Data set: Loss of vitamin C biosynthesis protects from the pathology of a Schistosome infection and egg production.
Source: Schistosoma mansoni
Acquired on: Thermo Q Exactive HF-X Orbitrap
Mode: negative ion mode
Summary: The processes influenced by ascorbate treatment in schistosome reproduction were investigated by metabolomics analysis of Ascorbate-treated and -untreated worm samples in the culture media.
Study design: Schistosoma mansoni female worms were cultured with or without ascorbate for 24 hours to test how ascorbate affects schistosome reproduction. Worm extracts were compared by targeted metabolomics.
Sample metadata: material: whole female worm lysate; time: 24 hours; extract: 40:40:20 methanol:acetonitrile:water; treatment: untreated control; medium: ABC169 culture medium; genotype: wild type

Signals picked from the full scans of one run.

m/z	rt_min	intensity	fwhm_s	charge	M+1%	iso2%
153.067	6.02	1.6e5	8	-	-	-
156.030	6.02	1.1e5	16	-	-	-
96.952	6.04	1.4e5	11	-	-	-
94.990	6.06	5.7e5	18	-	-	-
307.117	6.06	3.4e5	8	-	-	-
159.066	6.06	1.6e5	39	-	-	-
118.969	6.06	1.4e5	12	-	-	-
247.061	6.06	1.3e5	16	-	-	-
308.110	6.06	1.1e5	6	-	-	-
108.902	6.07	1.3e6	24	-	-	-
150.033	6.07	4.0e5	14	-	-	-
216.043	6.07	2.1e5	17	-	-	-
221.082	6.07	1.4e5	11	-	-	-
158.082	6.07	1.2e5	16	-	-	-
119.059	6.07	1.0e5	26	-	-	-
98.967	6.09	3.3e6	20	-	-	-
167.021	6.09	1.9e6	18	-	-	-
351.102	6.09	1.3e6	14	1	25	-
280.083	6.09	7.7e5	11	-	-	-
387.079	6.09	7.4e5	14	1	24	40
196.065	6.09	6.0e5	14	-	-	-
164.039	6.09	5.1e5	16	-	-	-
73.029	6.09	4.9e5	39	-	-	-
116.095	6.09	4.9e5	8	-	-	-
292.072	6.09	4.0e5	16	-	-	-
137.072	6.09	3.8e5	12	-	-	-
184.984	6.09	3.7e5	18	-	-	-
171.832	6.09	3.3e5	9	-	-	-
290.088	6.09	3.0e5	24	-	-	-
154.869	6.09	2.7e5	20	-	-	-
364.155	6.09	2.7e5	9	-	-	-
302.136	6.09	2.0e5	23	-	-	-
117.034	6.09	1.9e5	12	-	-	-
211.084	6.09	1.8e5	19	-	-	-
215.056	6.09	1.6e5	19	-	-	-
308.187	6.09	1.1e5	11	-	-	-
110.899	6.11	1.1e6	20	-	-	-
273.125	6.11	9.3e5	9	1	25	-
112.999	6.11	5.4e5	25	-	-	-
224.166	6.11	4.4e5	24	-	-	-
263.055	6.11	2.6e5	14	-	-	-
282.208	6.11	2.3e5	14	-	-	-
415.183	6.11	2.2e5	17	-	-	-
93.035	6.11	1.7e5	24	-	-	-
156.067	6.11	1.6e5	20	-	-	-
141.019	6.11	1.4e5	19	-	-	-
304.016	6.11	1.2e5	8	-	-	-
126.031	6.11	1.2e5	11	-	-	-
402.117	6.13	3.2e6	12	1	16	41
114.033	6.13	1.8e6	9	-	-	-
192.067	6.13	4.2e5	35	-	-	-
355.006	6.13	1.8e5	22	-	-	-
258.075	6.13	1.7e5	20	-	-	-
159.030	6.13	1.5e5	8	-	-	-
255.226	6.13	1.3e5	12	-	-	-
194.046	6.13	1.2e5	11	-	-	-
297.047	6.15	1.6e6	43	1	12	-
167.837	6.15	7.3e5	9	-	-	-
169.834	6.15	6.4e5	25	-	-	-
96.922	6.15	4.2e5	19	-	-	-
225.088	6.15	2.7e5	14	-	-	-
133.014	6.15	1.5e5	25	-	-	-
248.973	6.15	1.4e5	22	-	-	-
168.024	6.15	1.4e5	8	-	-	-
95.025	6.15	1.4e5	5	-	-	-
136.048	6.15	1.3e5	12	-	-	-
130.957	6.17	1.8e6	14	-	-	-
187.038	6.17	1.3e6	14	-	-	-
210.932	6.17	1.1e6	9	-	-	-
132.954	6.17	6.5e5	12	-	-	-
255.035	6.17	5.0e5	15	-	-	-
327.181	6.17	4.0e5	14	-	-	-
227.202	6.17	4.0e5	95	-	-	-
309.171	6.17	3.4e5	14	-	-	-
134.866	6.17	3.3e5	12	-	-	-
237.098	6.17	2.8e5	8	-	-	-
311.169	6.17	2.8e5	28	-	-	-
189.044	6.17	2.5e5	17	-	-	-
209.934	6.17	2.4e5	12	-	-	-
353.009	6.17	2.4e5	43	-	-	-
129.092	6.17	1.9e5	27	-	-	-
293.176	6.17	1.9e5	29	-	-	-
540.053	6.17	1.8e5	16	-	-	-
173.093	6.17	1.5e5	16	-	-	-
312.908	6.17	1.3e5	14	-	-	-
87.045	6.19	6.1e5	36	-	-	-
330.919	6.19	2.1e5	6	-	-	-
370.980	6.19	1.9e5	17	-	-	-
227.079	6.19	1.7e5	10	-	-	-
125.024	6.19	1.2e5	19	-	-	-
114.078	6.21	3.1e6	7	-	-	-
101.061	6.21	2.3e6	79	-	-	-
112.985	6.21	5.9e5	99	-	-	-
126.017	6.21	5.4e5	28	-	-	-
114.063	6.21	4.4e5	6	-	-	-
255.308	6.21	1.9e5	23	-	-	-
368.983	6.21	1.9e5	32	-	-	-
208.935	6.23	1.9e6	15	-	-	-
151.061	6.23	5.1e5	18	-	-	-
282.084	6.23	5.0e5	14	-	-	-
